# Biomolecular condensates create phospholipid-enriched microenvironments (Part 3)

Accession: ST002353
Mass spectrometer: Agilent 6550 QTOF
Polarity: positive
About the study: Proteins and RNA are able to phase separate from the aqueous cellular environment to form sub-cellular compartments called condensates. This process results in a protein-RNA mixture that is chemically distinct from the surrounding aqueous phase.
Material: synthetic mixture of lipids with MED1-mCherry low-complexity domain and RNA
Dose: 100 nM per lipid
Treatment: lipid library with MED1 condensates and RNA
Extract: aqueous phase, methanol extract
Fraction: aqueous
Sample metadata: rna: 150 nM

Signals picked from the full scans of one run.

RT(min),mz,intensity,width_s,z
25.82,313.141,1.2e4,38,-
25.82,268.223,1.2e4,39,-
25.82,267.225,1.1e4,38,-
25.82,197.112,9.8e3,15,-
25.82,215.158,9.7e3,37,-
25.82,239.227,9.4e3,38,-
25.83,204.109,3.7e4,38,-
25.83,323.180,2.6e4,38,-
25.83,239.121,2.2e4,11,-
25.83,213.180,2.2e4,38,-
25.83,219.098,1.7e4,15,-
25.83,283.261,1.5e4,38,-
25.83,247.200,1.4e4,38,-
25.83,229.082,1.4e4,32,-
25.83,261.216,1.4e4,38,-
25.83,245.184,1.3e4,39,-
25.83,229.174,9.6e3,21,-
25.83,159.097,8.6e3,21,-
25.83,181.081,8.5e3,21,-
25.83,233.110,7.6e3,12,-
25.83,153.051,7.0e3,19,-
25.88,269.169,3.9e4,38,-
25.88,219.168,3.3e4,38,-
25.88,217.116,1.3e4,38,-
25.88,179.138,1.2e4,40,-
25.88,351.154,1.1e4,15,-
25.88,298.197,8.8e3,21,-
25.88,347.009,8.7e3,14,-
25.88,167.066,8.2e3,21,-
25.90,249.216,3.9e4,38,1
25.90,255.227,2.4e4,38,-
25.90,197.076,2.2e4,38,-
25.90,287.231,1.6e4,36,-
25.90,253.210,1.4e4,38,-
25.90,177.122,1.2e4,38,-
25.90,199.091,9.6e3,24,-
25.90,292.270,8.6e3,20,-
25.90,167.138,6.9e3,11,-
25.91,187.091,2.3e4,38,-
25.91,265.209,1.4e4,25,-
25.91,195.169,1.3e4,37,-
25.91,351.148,1.1e4,10,-
25.91,233.149,1.0e4,28,-
25.91,250.108,8.4e3,20,-
25.91,169.116,8.2e3,20,-
25.93,279.187,4.5e4,39,-
25.93,195.132,1.8e4,38,-
25.93,102.087,1.1e4,25,-
25.93,449.286,1.0e4,37,-
25.93,281.205,1.0e4,38,-
25.93,143.102,9.1e3,26,-
25.96,215.123,4.2e4,38,-
25.96,220.137,2.6e4,38,-
25.96,241.211,2.5e4,38,-
25.96,163.070,2.4e4,38,-
25.96,213.107,1.7e4,38,-
25.96,239.193,1.4e4,38,-
25.96,227.123,1.4e4,38,-
25.96,123.076,1.3e4,37,-
25.96,179.101,1.3e4,38,-
25.96,275.160,1.2e4,36,-
25.96,264.238,1.1e4,39,-
25.96,317.052,9.5e3,38,-
25.98,315.139,5.0e4,14,-
25.98,149.061,4.5e4,14,-
25.98,322.239,4.2e4,14,1
25.98,249.186,4.1e4,14,-
25.98,204.115,3.8e4,14,-
25.98,265.254,3.5e4,14,-
25.98,46.065,3.2e4,14,-
25.98,285.171,3.1e4,14,-
25.98,107.050,3.1e4,14,-
25.98,213.149,2.7e4,14,-
25.98,241.217,2.7e4,14,-
25.98,270.207,2.7e4,14,-
25.98,255.233,2.4e4,14,-
25.98,306.131,2.3e4,14,-
25.98,189.089,2.1e4,14,-
25.98,259.198,1.9e4,14,-
25.98,155.107,1.7e4,14,-
25.98,284.207,1.7e4,12,-
25.98,253.178,1.6e4,14,-
25.98,213.114,1.6e4,14,-
25.98,314.097,1.6e4,14,-
25.98,239.199,1.5e4,14,-
25.98,233.191,1.5e4,14,-
25.98,201.113,1.4e4,14,-
25.98,211.170,1.4e4,14,-
25.98,275.237,1.3e4,14,-
25.98,353.237,1.3e4,14,-
25.98,268.229,1.3e4,14,-
25.98,386.256,1.2e4,14,-
25.98,190.109,1.0e4,12,-
25.98,280.197,9.5e3,14,-
25.98,629.151,9.4e3,34,-
25.98,170.090,9.3e3,8,-
26.00,163.040,3.4e4,14,-
26.00,224.129,3.4e4,14,-
26.00,177.089,2.9e4,14,-
26.00,344.116,2.2e4,14,-
26.00,267.195,2.1e4,14,-
26.00,214.091,2.0e4,14,-
26.00,199.170,2.0e4,14,-
26.00,127.076,1.8e4,14,-
26.00,287.236,1.8e4,14,-
26.00,109.102,1.6e4,14,-
26.00,193.123,1.5e4,14,-
26.00,283.266,1.4e4,15,-
26.00,340.215,1.3e4,14,-
26.00,201.089,1.3e4,14,-
26.00,256.191,1.3e4,14,-
26.00,253.216,1.3e4,14,-
26.00,279.230,1.3e4,14,-
26.00,179.107,1.2e4,14,-
26.00,324.217,1.2e4,14,-
26.00,111.081,1.0e4,14,-
26.00,121.064,9.2e3,12,-
26.00,303.269,9.2e3,14,-
26.00,231.174,8.9e3,12,-
26.01,346.005,5.2e4,40,-
26.01,165.050,5.0e4,38,-
26.01,238.220,4.6e4,38,-
26.01,195.097,3.2e4,38,-
26.01,227.196,2.8e4,38,-
26.01,291.260,2.5e4,29,-
26.01,214.085,2.0e4,38,-
26.01,95.081,1.9e4,38,-
26.01,211.092,1.7e4,32,-
26.01,193.117,1.6e4,38,-
26.01,358.218,1.5e4,39,-
26.01,282.239,1.4e4,38,-
26.01,254.142,1.4e4,38,-
26.01,201.083,1.2e4,38,-
26.01,279.224,1.2e4,38,-
26.01,228.227,1.2e4,38,-
26.01,261.179,1.1e4,38,-
26.01,111.076,1.1e4,37,-
26.01,271.199,1.1e4,15,-
26.01,137.092,9.6e3,26,-
26.01,217.153,9.1e3,27,-
26.01,207.133,8.7e3,26,-
26.01,280.254,8.0e3,18,-
26.03,115.040,5.2e4,14,-
26.03,267.125,4.2e4,14,-
26.03,299.163,2.9e4,14,-
26.03,247.131,2.6e4,14,-
26.03,197.082,2.3e4,14,-
26.03,195.139,1.8e4,14,-
26.03,171.103,1.7e4,14,-
26.03,279.269,1.6e4,14,-
26.03,247.206,1.5e4,14,-
26.03,281.175,1.4e4,14,-
26.03,240.167,1.4e4,14,-
26.03,229.089,1.3e4,14,-
26.03,99.045,1.1e4,14,-
26.03,243.170,9.4e3,14,-
26.03,207.139,9.1e3,14,-
26.05,149.055,4.4e4,38,-
26.05,160.056,3.6e4,37,-
26.05,285.165,3.2e4,38,-
26.05,269.242,2.0e4,39,-
26.05,261.236,1.8e4,38,-
26.05,289.243,1.8e4,14,-
26.05,340.210,1.6e4,39,-
26.05,233.185,1.5e4,38,-
26.05,240.162,1.5e4,37,-
26.05,275.231,1.4e4,14,-
26.05,181.117,1.4e4,38,-
26.05,275.251,1.3e4,14,-
26.05,249.142,1.2e4,32,-
26.05,232.150,1.2e4,38,-
26.05,109.060,1.1e4,38,-
26.05,342.196,9.5e3,29,-
26.05,205.115,9.1e3,30,-
26.05,305.264,8.2e3,10,-
26.06,342.222,2.9e4,39,-
26.06,177.084,2.8e4,38,-
26.06,207.169,1.9e4,38,-
26.06,344.206,9.9e3,35,-
26.06,185.112,9.5e3,29,-
26.06,211.200,9.3e3,38,-
26.08,255.124,4.7e4,14,-
26.08,215.129,4.1e4,14,-
26.08,269.175,3.9e4,14,-
26.08,323.135,3.4e4,14,-
26.08,155.071,3.3e4,14,-
26.08,227.202,2.6e4,14,-
26.08,341.198,2.4e4,14,-
26.08,211.099,1.9e4,14,-
26.08,153.092,1.8e4,14,-
26.08,289.249,1.7e4,14,-
26.08,223.126,1.6e4,12,-
26.08,292.200,1.4e4,14,-
26.08,245.190,1.4e4,14,-
26.08,247.095,1.0e4,14,-
26.08,199.097,1.0e4,14,-
26.08,270.144,9.6e3,14,-
26.08,191.144,9.4e3,14,-
26.08,297.223,9.2e3,19,-
26.08,638.099,7.8e3,30,-
26.10,209.154,5.1e4,14,-
26.10,346.011,5.1e4,14,-
26.10,141.092,3.7e4,14,-
26.10,420.330,2.4e4,39,-
26.10,187.097,2.2e4,14,-
26.10,205.160,2.2e4,14,-
26.10,219.104,1.9e4,12,-
26.10,207.175,1.8e4,14,-
26.10,242.176,1.5e4,14,-
26.10,123.081,1.2e4,14,-
26.10,173.088,1.2e4,12,-
26.10,269.209,1.1e4,14,-
26.10,232.156,1.1e4,14,-
26.10,133.051,1.1e4,12,-
26.10,177.057,1.1e4,12,-
26.10,102.092,1.1e4,14,-
26.10,143.107,1.1e4,14,-
26.10,278.264,9.8e3,14,-
26.10,197.119,9.6e3,14,-
26.10,215.163,9.3e3,14,-
26.11,295.099,3.6e4,38,-
26.11,107.044,3.1e4,38,-
26.11,187.067,1.3e4,36,-
26.11,121.046,1.2e4,38,-
26.11,247.163,9.7e3,40,-
26.11,327.073,9.3e3,38,-
26.13,267.160,4.3e4,14,-
26.13,249.222,4.1e4,14,-
26.13,160.061,3.7e4,14,-
26.13,162.100,3.6e4,14,-
26.13,328.213,3.3e4,14,-
26.13,342.228,2.8e4,14,-
26.13,220.143,2.6e4,14,-
26.13,291.267,2.6e4,14,-
26.13,255.159,2.4e4,14,-
26.13,163.076,2.4e4,14,-
26.13,95.086,1.8e4,14,-
26.13,179.072,1.8e4,14,-
26.13,280.164,1.7e4,14,-
26.13,132.067,1.5e4,14,-
26.13,167.107,1.4e4,14,-
26.13,358.225,1.4e4,14,-
26.13,265.215,1.4e4,14,-
26.13,185.155,1.4e4,14,-
26.13,275.256,1.3e4,14,-
26.13,254.148,1.3e4,14,-
26.13,177.128,1.2e4,14,-
26.13,181.160,1.2e4,14,-
26.13,267.232,1.2e4,14,-
26.13,187.073,1.2e4,14,-
26.13,281.249,1.1e4,14,-
26.13,251.129,1.1e4,14,-
26.13,233.155,1.1e4,14,-
26.13,241.146,1.0e4,14,-
26.13,449.291,1.0e4,14,-
26.13,137.097,9.3e3,14,-
26.15,165.056,4.9e4,14,-
26.15,269.140,4.9e4,14,-
26.15,296.218,4.0e4,14,-
26.15,316.084,2.9e4,14,-
26.15,347.183,2.8e4,14,-
26.15,227.160,2.8e4,14,-
26.15,183.102,2.3e4,14,-
26.15,210.194,2.2e4,14,-
26.15,175.112,1.7e4,14,-
26.15,247.227,1.5e4,14,-
26.15,282.245,1.3e4,14,-
26.15,264.244,1.2e4,14,-
26.15,236.099,1.2e4,14,-
26.15,249.148,1.1e4,14,-
26.15,211.205,1.0e4,14,-
26.15,247.169,9.3e3,14,-
26.16,163.034,3.2e4,38,-
26.16,219.098,1.8e4,8,-
26.16,179.066,1.6e4,38,-
26.16,185.148,1.4e4,36,-
26.16,201.107,1.4e4,38,-
26.16,211.127,1.3e4,38,-
26.16,99.039,9.9e3,38,-
26.16,255.188,9.4e3,38,-
26.20,263.231,4.9e4,38,-
26.20,267.119,4.2e4,38,-
26.20,249.180,4.0e4,38,-
26.20,141.086,3.5e4,38,-
26.20,327.202,3.4e4,38,-
26.20,282.274,2.6e4,38,-
26.20,267.189,2.2e4,38,-
26.20,109.096,1.7e4,38,-
26.20,251.123,1.2e4,28,-
26.20,281.244,1.2e4,38,-
26.20,102.086,1.1e4,12,-
26.20,253.239,1.0e4,11,-
26.20,210.151,1.0e4,12,-
26.20,303.264,9.6e3,39,-
26.20,169.116,8.7e3,11,-
26.20,183.132,8.1e3,5,-
26.21,255.118,4.8e4,38,-
26.21,267.154,4.4e4,38,1
26.21,328.207,3.3e4,38,-
26.21,137.055,2.9e4,38,-
26.21,213.143,2.6e4,38,-
26.21,341.193,2.3e4,38,-
26.21,255.153,2.3e4,38,-
26.21,171.097,1.7e4,38,-
26.21,253.172,1.6e4,38,-
26.21,281.170,1.5e4,39,-
26.21,242.170,1.4e4,38,-
26.21,167.101,1.3e4,38,-
26.21,241.139,9.6e3,12,-
26.21,241.173,9.2e3,5,-
26.21,177.051,9.1e3,29,-
26.23,115.034,5.0e4,38,-
26.23,174.071,3.4e4,37,-
26.23,189.083,1.9e4,36,-
26.23,256.185,1.4e4,37,-
26.28,165.056,4.9e4,10,-
26.28,46.065,2.5e4,10,-
26.28,384.260,2.1e4,10,-
26.28,346.074,2.0e4,10,-
26.28,195.138,1.9e4,10,-
26.28,199.170,1.9e4,10,-
26.28,258.178,1.4e4,10,-
26.28,273.222,1.4e4,10,-
26.28,254.148,1.3e4,10,-
26.28,336.239,1.3e4,10,-
26.28,177.128,1.3e4,10,-
26.28,240.167,1.3e4,10,-
26.28,232.156,1.3e4,10,-
26.28,179.144,1.1e4,10,-
26.28,386.255,1.1e4,10,-
26.28,233.155,1.0e4,10,-
26.28,181.086,1.0e4,5,-
26.28,323.243,8.6e3,10,-
26.30,328.213,3.5e4,10,-
26.30,327.208,3.4e4,10,-
26.30,316.084,2.9e4,10,-
26.30,175.112,1.8e4,10,-
26.30,239.199,1.5e4,10,-
26.30,282.245,1.5e4,10,-
26.30,327.080,1.0e4,7,-
26.31,269.140,5.0e4,10,1
26.31,107.050,3.1e4,10,-
26.31,333.168,2.5e4,10,-
26.31,187.098,2.4e4,10,-
26.31,255.159,2.3e4,10,-
26.31,193.123,1.5e4,10,-
26.31,371.260,1.4e4,10,-
26.31,353.237,1.1e4,10,-
26.31,173.089,1.1e4,10,-
26.31,111.081,1.1e4,10,-
26.31,199.098,1.0e4,10,-
26.31,281.211,1.0e4,10,-
26.33,322.239,3.2e4,10,-
26.33,299.163,2.7e4,10,-
26.33,213.150,2.5e4,10,-
26.33,127.076,1.9e4,10,-
26.33,123.081,1.2e4,10,-
26.33,201.089,1.2e4,10,-
26.33,247.095,1.2e4,10,-
26.33,211.133,1.2e4,10,-
26.33,284.207,1.2e4,9,-
26.33,99.045,1.2e4,10,-
26.33,264.244,1.1e4,10,-
26.33,233.117,1.1e4,5,-
26.33,102.092,1.1e4,10,-
26.33,215.165,9.7e3,5,-
26.33,97.065,9.0e3,7,-
26.33,250.189,9.0e3,7,-
26.34,279.194,4.4e4,10,-
26.34,295.105,4.2e4,10,-
26.34,195.103,3.5e4,10,-
26.34,155.071,3.2e4,10,-
26.34,177.090,3.0e4,10,-
26.34,261.110,2.9e4,10,-
26.34,227.161,2.9e4,10,-
26.34,138.092,2.7e4,10,-
26.34,323.186,2.6e4,10,-
26.34,291.266,2.6e4,10,-
26.34,255.233,2.5e4,10,-
26.34,163.076,2.4e4,10,-
26.34,306.131,2.3e4,10,-
26.34,247.131,2.3e4,10,-
26.34,183.103,2.3e4,10,-
26.34,270.207,2.2e4,10,-
26.34,420.333,2.2e4,10,-
26.34,213.186,2.1e4,10,-
26.34,310.127,1.8e4,10,-
26.34,181.123,1.5e4,10,-
26.34,340.216,1.5e4,10,-
26.34,185.155,1.4e4,10,-
26.34,265.215,1.3e4,10,-
26.34,347.070,1.3e4,10,-
26.34,195.175,1.3e4,10,-
26.34,211.170,1.2e4,10,-
26.34,181.160,1.2e4,10,-
26.34,228.234,1.1e4,10,-
26.34,177.057,1.1e4,10,-
26.34,269.209,1.0e4,10,-
26.34,247.170,1.0e4,10,-
26.34,143.108,9.1e3,7,-
